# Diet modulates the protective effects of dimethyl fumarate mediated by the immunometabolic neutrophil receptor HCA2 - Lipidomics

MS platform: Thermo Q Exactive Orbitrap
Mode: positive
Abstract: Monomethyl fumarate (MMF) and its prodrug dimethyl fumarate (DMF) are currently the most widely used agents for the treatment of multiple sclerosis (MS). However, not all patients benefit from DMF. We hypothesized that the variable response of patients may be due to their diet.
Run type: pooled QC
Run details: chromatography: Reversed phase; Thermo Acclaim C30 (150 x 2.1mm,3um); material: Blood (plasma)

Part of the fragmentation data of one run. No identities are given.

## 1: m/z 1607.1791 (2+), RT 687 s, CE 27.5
strong (above 30% of base peak): 625.520	626.521	749.510	750.517	808.581	809.594
medium (5-30%): 244.064	358.270	444.964	603.535	608.526	637.518	649.521	773.521	774.522	810.588	832.584

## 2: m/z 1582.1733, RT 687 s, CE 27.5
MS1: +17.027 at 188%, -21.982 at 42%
strong (above 30% of base peak): 146.982	184.074	625.519
medium (5-30%): 148.942	168.041	254.133	600.125	603.540	626.526	720.800	749.515	793.024	808.587	816.835	838.883
weak (below 5%): 116.807

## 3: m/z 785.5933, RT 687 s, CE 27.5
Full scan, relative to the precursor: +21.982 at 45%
strong (above 30% of base peak): 184.074
medium (5-30%): 86.097	185.077
weak (below 5%): 91.948

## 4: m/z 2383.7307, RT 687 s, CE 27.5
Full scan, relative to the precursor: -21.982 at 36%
strong (above 30% of base peak): 184.074	625.520	626.523	749.512	808.590	809.592
medium (5-30%): 190.274	263.837	357.359	623.273	633.111	750.518	1015.377	1310.068	1448.889	1488.468	1517.232	2090.210

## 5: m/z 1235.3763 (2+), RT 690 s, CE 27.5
strong (above 30% of base peak): 625.520	749.514	808.585
medium (5-30%): 603.538	604.539	626.516	750.518	808.814	809.587
weak (below 5%): 594.729	733.552

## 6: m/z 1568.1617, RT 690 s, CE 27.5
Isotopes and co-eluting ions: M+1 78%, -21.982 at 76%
strong (above 30% of base peak): 146.982	184.073	599.502	625.520	723.497	808.586
medium (5-30%): 199.733	218.280	297.380	387.798	407.712	429.355	577.522	749.517	782.574	1151.485

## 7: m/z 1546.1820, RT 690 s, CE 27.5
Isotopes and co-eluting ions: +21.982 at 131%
strong (above 30% of base peak): 184.074
weak (below 5%): 474.872	532.104

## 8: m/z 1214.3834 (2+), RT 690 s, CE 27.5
strong (above 30% of base peak): 625.519	626.522	649.516	749.508	750.517	808.587	809.593
medium (5-30%): 603.540	604.540	650.522	651.531	773.515	774.517	832.591	833.590	1801.714	2017.383	2120.983

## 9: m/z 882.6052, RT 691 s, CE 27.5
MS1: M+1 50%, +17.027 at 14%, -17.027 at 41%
strong (above 30% of base peak): 91.952	695.192
medium (5-30%): 89.102	343.052

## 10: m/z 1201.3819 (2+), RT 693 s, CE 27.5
strong (above 30% of base peak): 625.519	626.522	749.513	808.584
medium (5-30%): 603.537	604.542	750.513	809.585

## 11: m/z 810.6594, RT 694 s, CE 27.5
strong (above 30% of base peak): 184.074
medium (5-30%): 86.097	146.982

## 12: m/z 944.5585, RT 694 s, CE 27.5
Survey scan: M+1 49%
strong (above 30% of base peak): 86.097	146.982	625.519	749.513
medium (5-30%): 91.952	127.120	137.945	200.806	239.952	309.281	603.534	808.582	910.328

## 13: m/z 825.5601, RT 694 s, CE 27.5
strong (above 30% of base peak): 184.074
medium (5-30%): 185.077
weak (below 5%): 86.097

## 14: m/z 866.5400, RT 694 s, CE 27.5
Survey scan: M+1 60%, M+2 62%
strong (above 30% of base peak): 91.950	146.982	625.518	749.510	808.585
medium (5-30%): 86.097	91.046	91.956	159.129	184.074	459.463	603.534	744.187

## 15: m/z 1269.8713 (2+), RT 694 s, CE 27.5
strong (above 30% of base peak): 625.519	749.513	808.585
medium (5-30%): 179.352	196.956	349.054	431.990	476.499	626.522	697.475	750.506	800.905	809.584	843.515

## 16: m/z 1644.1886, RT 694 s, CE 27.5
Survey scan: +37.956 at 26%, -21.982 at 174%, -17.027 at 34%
strong (above 30% of base peak): 146.982	625.517	675.533	749.512	799.533	808.587	858.609
medium (5-30%): 271.342	418.503	603.532	649.514	653.552	809.592	1002.228	1352.853

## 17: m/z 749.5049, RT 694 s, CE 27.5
strong (above 30% of base peak): 184.074
medium (5-30%): 185.077
weak (below 5%): 91.951	146.982

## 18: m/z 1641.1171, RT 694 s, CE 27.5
strong (above 30% of base peak): 146.981	603.539	625.519	626.520	809.584	966.898
medium (5-30%): 123.314	128.498	136.262	138.921	166.832	214.740	299.194	708.671

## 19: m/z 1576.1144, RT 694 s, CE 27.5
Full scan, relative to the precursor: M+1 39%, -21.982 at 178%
strong (above 30% of base peak): 146.982	184.074
medium (5-30%): 185.078	186.079	413.869	425.712	527.244	603.547	604.544	605.435	625.523	626.521	649.520	733.199	749.507	750.518	808.591	809.582

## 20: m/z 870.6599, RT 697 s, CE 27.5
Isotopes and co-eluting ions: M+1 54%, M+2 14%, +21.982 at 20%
strong (above 30% of base peak): 184.074
medium (5-30%): 86.097	91.953	146.982	687.534

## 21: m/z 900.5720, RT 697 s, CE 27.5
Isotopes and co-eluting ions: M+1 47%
strong (above 30% of base peak): 86.097	91.949	146.982	649.518
medium (5-30%): 96.135	105.127	137.028	332.319	773.507

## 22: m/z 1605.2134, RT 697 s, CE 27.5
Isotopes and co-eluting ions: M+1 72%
strong (above 30% of base peak): 146.982	184.074	625.519	676.544	759.533
medium (5-30%): 117.340	132.198	165.845	179.744	199.009	675.533	677.541	717.887	749.517	802.535	816.039

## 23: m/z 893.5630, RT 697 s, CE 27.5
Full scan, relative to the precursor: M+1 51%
strong (above 30% of base peak): 86.097	91.949	146.982	423.743	470.731	528.169	625.517	710.577	736.596	749.511
medium (5-30%): 87.073	143.877	306.049	309.279	525.747	586.597

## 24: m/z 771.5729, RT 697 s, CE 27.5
strong (above 30% of base peak): 184.074
medium (5-30%): 185.078
weak (below 5%): 86.097

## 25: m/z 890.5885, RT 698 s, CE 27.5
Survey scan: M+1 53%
strong (above 30% of base peak): 86.097	91.949	91.955	146.982	184.074	258.984	625.518	639.531
medium (5-30%): 77.021	146.972	238.088

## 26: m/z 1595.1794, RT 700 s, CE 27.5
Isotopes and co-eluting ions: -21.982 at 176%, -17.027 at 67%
strong (above 30% of base peak): 146.982	184.074	625.518	626.523	749.512
medium (5-30%): 184.060	185.078	274.500	337.742	396.541	432.296	604.543	673.690	715.429	750.521	808.590	985.093	1346.241

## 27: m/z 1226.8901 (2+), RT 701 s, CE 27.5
strong (above 30% of base peak): 625.523	651.539	675.534	749.510	799.519	808.588	858.601
medium (5-30%): 188.210	406.153	597.693	626.522	653.556	685.560	698.338	859.608	870.393	988.328	1507.123

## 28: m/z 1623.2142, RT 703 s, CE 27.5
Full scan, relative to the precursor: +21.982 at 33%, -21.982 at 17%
strong (above 30% of base peak): 184.074
weak (below 5%): 185.078

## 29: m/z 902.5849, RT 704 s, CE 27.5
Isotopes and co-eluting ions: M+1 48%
strong (above 30% of base peak): 86.097	146.982	651.535	775.527
medium (5-30%): 91.949	491.256	629.553	834.600

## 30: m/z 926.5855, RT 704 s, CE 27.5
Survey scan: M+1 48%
strong (above 30% of base peak): 146.982	675.534	799.529
medium (5-30%): 75.059	86.097	91.951	653.552	858.605

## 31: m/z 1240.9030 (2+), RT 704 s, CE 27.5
strong (above 30% of base peak): 651.535	652.538	775.527	834.602
medium (5-30%): 184.074	625.520	626.525	629.551	653.545	675.526	676.541	776.531	799.529	800.536	808.581	809.587	835.599	858.607

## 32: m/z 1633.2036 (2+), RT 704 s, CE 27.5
strong (above 30% of base peak): 613.518	651.532	675.533	676.536	775.535	796.585	799.528	800.537	808.584	834.596	835.607	859.601
medium (5-30%): 652.538	737.518	749.514	858.603	1912.975	2453.953

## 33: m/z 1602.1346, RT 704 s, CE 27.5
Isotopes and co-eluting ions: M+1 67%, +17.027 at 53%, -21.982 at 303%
strong (above 30% of base peak): 184.074	675.533
medium (5-30%): 146.982	185.078	186.079	651.539	706.385	775.541	799.530	858.605	1431.933
weak (below 5%): 125.000	354.321

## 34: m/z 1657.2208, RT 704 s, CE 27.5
strong (above 30% of base peak): 184.074	651.533	675.535
medium (5-30%): 146.982	198.090	318.408	442.351	618.152	623.313	676.539	726.981	799.534	807.736	808.588	834.602	858.599	1370.521
weak (below 5%): 181.639

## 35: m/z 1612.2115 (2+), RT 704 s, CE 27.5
strong (above 30% of base peak): 651.540	652.549	834.606	835.606	836.621
medium (5-30%): 237.974	239.664	346.354	397.105	520.423	523.396	837.620

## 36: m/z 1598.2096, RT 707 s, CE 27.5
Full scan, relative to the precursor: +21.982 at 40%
strong (above 30% of base peak): 184.074

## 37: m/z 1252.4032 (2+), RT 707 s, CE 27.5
strong (above 30% of base peak): 651.535	675.535	775.527	799.529	834.601	858.602
medium (5-30%): 198.091	629.551	652.538	653.555	676.539	776.530	800.533	835.606	859.605

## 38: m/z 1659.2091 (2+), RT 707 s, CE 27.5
strong (above 30% of base peak): 651.534	652.537	675.534	775.528	799.523	834.601	835.606	858.599
medium (5-30%): 629.552	630.557	653.550	676.537	677.541	776.530	800.537	801.542	836.617	859.598

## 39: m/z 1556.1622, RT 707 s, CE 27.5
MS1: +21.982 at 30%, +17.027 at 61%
strong (above 30% of base peak): 184.074
weak (below 5%): 185.077

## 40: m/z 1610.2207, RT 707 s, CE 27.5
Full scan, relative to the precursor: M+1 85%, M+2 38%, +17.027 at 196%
strong (above 30% of base peak): 184.074
medium (5-30%): 146.982	651.533	775.527	834.604

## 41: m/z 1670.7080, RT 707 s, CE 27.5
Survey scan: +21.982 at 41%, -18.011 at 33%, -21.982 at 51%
strong (above 30% of base peak): 146.982	651.535	675.534	775.527	799.526
medium (5-30%): 198.090	629.552	652.537	653.552	676.539	800.527	834.602	858.601

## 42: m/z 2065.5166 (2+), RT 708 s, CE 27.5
strong (above 30% of base peak): 651.536	652.538	675.533	775.529	776.534	799.532	834.602	835.606	858.599
medium (5-30%): 629.555	653.548	676.541	777.542	800.535	836.607	859.605	1671.179	3601.713

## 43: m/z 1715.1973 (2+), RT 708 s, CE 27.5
strong (above 30% of base peak): 651.535	652.541	775.528	776.524	834.600	835.603
medium (5-30%): 319.938	481.322	488.447	553.473	646.418	675.535	676.538	732.552	1647.164	1896.973	2547.652	3181.366

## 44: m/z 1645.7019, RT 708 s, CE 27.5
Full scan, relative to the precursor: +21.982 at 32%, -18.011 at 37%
strong (above 30% of base peak): 146.982	651.534	675.536	775.524	834.600
medium (5-30%): 184.074	198.090	625.522	626.527	629.553	649.522	652.544	676.534	749.510	799.531	800.540	808.591	858.610

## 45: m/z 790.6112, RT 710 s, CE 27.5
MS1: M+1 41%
strong (above 30% of base peak): 184.074

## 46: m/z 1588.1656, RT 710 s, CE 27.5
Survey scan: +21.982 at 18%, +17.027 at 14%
strong (above 30% of base peak): 184.074
medium (5-30%): 185.077

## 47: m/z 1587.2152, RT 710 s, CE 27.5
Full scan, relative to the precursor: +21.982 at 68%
strong (above 30% of base peak): 184.074
weak (below 5%): 185.077

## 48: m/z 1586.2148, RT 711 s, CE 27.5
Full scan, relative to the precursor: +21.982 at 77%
strong (above 30% of base peak): 184.074
weak (below 5%): 774.605

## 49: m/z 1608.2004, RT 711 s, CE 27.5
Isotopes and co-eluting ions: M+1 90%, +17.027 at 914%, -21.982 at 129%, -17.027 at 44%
strong (above 30% of base peak): 146.982	184.074	651.536
medium (5-30%): 185.077	198.088	258.224	261.206	288.325	298.919	353.952	479.049	613.520	737.508	775.535	796.586	827.042	834.606	1488.338

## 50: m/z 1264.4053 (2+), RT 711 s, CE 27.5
strong (above 30% of base peak): 651.537	675.535	799.530	858.600
medium (5-30%): 629.556	652.539	653.554	676.539	775.526	800.532	834.597	835.608	859.613	936.579	1074.438	1335.926	1961.786	2428.720

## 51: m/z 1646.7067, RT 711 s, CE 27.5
strong (above 30% of base peak): 146.982	651.534	775.527	834.599
medium (5-30%): 184.074	629.552	652.541	675.539
weak (below 5%): 198.090

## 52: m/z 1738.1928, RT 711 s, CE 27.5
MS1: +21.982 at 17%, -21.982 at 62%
strong (above 30% of base peak): 146.982	651.537	652.540	675.530	676.548	775.532	799.534	834.604
medium (5-30%): 629.556	653.556	721.363	776.535	800.530	835.601	858.597	897.871	1210.401	1230.069

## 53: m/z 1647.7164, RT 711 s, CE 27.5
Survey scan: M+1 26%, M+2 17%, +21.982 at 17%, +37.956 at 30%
strong (above 30% of base peak): 146.982	184.074	651.535	652.538	775.527	776.533
medium (5-30%): 198.090	629.553	630.556	834.599	835.603
weak (below 5%): 653.549	675.541	836.620

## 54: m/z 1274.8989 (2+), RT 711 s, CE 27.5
strong (above 30% of base peak): 651.535	775.525	834.604
medium (5-30%): 217.416	331.388	456.500	481.243	622.116	629.555	630.570	652.540	675.534	776.536	777.522	835.606	860.347

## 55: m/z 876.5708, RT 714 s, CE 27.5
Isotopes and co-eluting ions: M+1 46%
strong (above 30% of base peak): 86.097	146.982	625.519	749.513
medium (5-30%): 91.949	91.955	176.784	184.075	465.238	603.538	808.586	809.869
weak (below 5%): 88.060	189.999	388.369	456.869	569.231

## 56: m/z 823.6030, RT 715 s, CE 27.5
strong (above 30% of base peak): 184.074
medium (5-30%): 86.097	146.982	185.077	640.536
weak (below 5%): 91.951

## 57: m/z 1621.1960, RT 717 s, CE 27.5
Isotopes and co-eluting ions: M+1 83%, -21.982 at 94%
strong (above 30% of base peak): 146.982	184.074	625.523	626.524	651.534	652.533	749.512	750.519	775.530	834.606
medium (5-30%): 345.311	482.624	603.538	629.545	776.531	808.587	835.607	1464.880

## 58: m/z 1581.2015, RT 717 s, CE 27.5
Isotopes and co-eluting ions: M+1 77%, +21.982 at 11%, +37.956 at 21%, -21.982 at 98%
strong (above 30% of base peak): 146.982	184.074	563.543	651.534	652.542	709.518	710.521	775.535	776.530	834.610
medium (5-30%): 232.656	244.391	394.320	768.592	769.594	769.783	785.315	946.053

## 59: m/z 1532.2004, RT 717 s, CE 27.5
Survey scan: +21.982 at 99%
strong (above 30% of base peak): 184.074
medium (5-30%): 534.577

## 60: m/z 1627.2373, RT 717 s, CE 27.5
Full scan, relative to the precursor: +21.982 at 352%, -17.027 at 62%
strong (above 30% of base peak): 184.074
medium (5-30%): 146.982	185.077	651.538	834.600	922.835

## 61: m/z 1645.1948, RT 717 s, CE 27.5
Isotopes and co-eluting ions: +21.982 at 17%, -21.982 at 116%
strong (above 30% of base peak): 146.982	649.525	651.529	652.541	675.531	775.526
medium (5-30%): 184.073	195.763	209.226	223.277	250.525	350.904	491.270	625.524	676.543	828.000	886.100	1028.625

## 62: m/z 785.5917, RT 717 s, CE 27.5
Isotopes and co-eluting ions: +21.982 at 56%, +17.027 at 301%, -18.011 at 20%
strong (above 30% of base peak): 184.074
medium (5-30%): 86.097	91.953	185.078

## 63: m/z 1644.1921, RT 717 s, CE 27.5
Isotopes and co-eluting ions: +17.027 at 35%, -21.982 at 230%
strong (above 30% of base peak): 146.982	184.073	225.965	486.857	625.519	640.539	651.539	675.541	775.536	799.539	834.608	858.608
medium (5-30%): 120.439	161.515	162.949	216.230

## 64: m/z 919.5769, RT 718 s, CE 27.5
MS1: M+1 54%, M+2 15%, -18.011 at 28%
strong (above 30% of base peak): 91.948	91.954	146.982	651.534	775.526
medium (5-30%): 86.097	235.808	259.038	629.552	792.218	834.592	860.440

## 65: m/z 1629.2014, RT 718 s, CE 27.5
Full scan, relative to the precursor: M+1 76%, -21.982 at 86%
strong (above 30% of base peak): 146.982	184.073	651.538	1236.823	1409.391
medium (5-30%): 164.037	166.621	212.130	294.662	389.542	401.020	475.061

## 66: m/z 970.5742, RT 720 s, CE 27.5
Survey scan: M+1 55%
strong (above 30% of base peak): 86.097	91.951	146.982	651.536	775.532	834.599
medium (5-30%): 92.992	155.831	211.023	253.844	309.278	368.661	554.837	629.551

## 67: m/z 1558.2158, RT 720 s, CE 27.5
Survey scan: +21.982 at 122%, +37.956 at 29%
strong (above 30% of base peak): 184.074
medium (5-30%): 185.077
weak (below 5%): 945.877

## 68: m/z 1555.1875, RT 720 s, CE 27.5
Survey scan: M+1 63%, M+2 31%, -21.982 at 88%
strong (above 30% of base peak): 146.982	251.218	299.651	376.132	416.975	625.516	651.536	652.539	665.249	683.507	684.501	775.532	834.596	1003.041	1387.703	1457.717
medium (5-30%): 178.823	194.058

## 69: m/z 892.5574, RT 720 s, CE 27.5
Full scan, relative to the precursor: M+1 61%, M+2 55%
strong (above 30% of base peak): 86.097	91.949	91.956	146.982	651.533	775.526
medium (5-30%): 111.852	364.405	834.593

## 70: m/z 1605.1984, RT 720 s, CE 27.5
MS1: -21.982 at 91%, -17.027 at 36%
strong (above 30% of base peak): 146.981	165.140	184.073	200.237	214.384	675.533	779.179	998.411	1599.474

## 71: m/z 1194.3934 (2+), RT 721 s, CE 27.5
strong (above 30% of base peak): 294.990	421.606	625.516	651.536	709.524	768.591	775.530	808.584	834.609	1278.749
medium (5-30%): 171.941	181.152

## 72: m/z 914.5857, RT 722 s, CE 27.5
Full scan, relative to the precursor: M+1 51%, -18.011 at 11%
strong (above 30% of base peak): 91.951	146.982	663.535
medium (5-30%): 86.097	184.074	787.526	846.605
weak (below 5%): 310.235	400.414	491.416

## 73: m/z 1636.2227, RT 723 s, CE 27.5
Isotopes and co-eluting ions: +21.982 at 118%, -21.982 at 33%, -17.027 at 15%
strong (above 30% of base peak): 184.074
medium (5-30%): 146.982	180.235	242.750	284.127	489.239	507.808	651.538	700.969	832.219	908.813	1596.698
weak (below 5%): 161.452	205.665

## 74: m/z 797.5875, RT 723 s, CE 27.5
strong (above 30% of base peak): 184.074
medium (5-30%): 86.097	146.982	185.077
weak (below 5%): 614.523
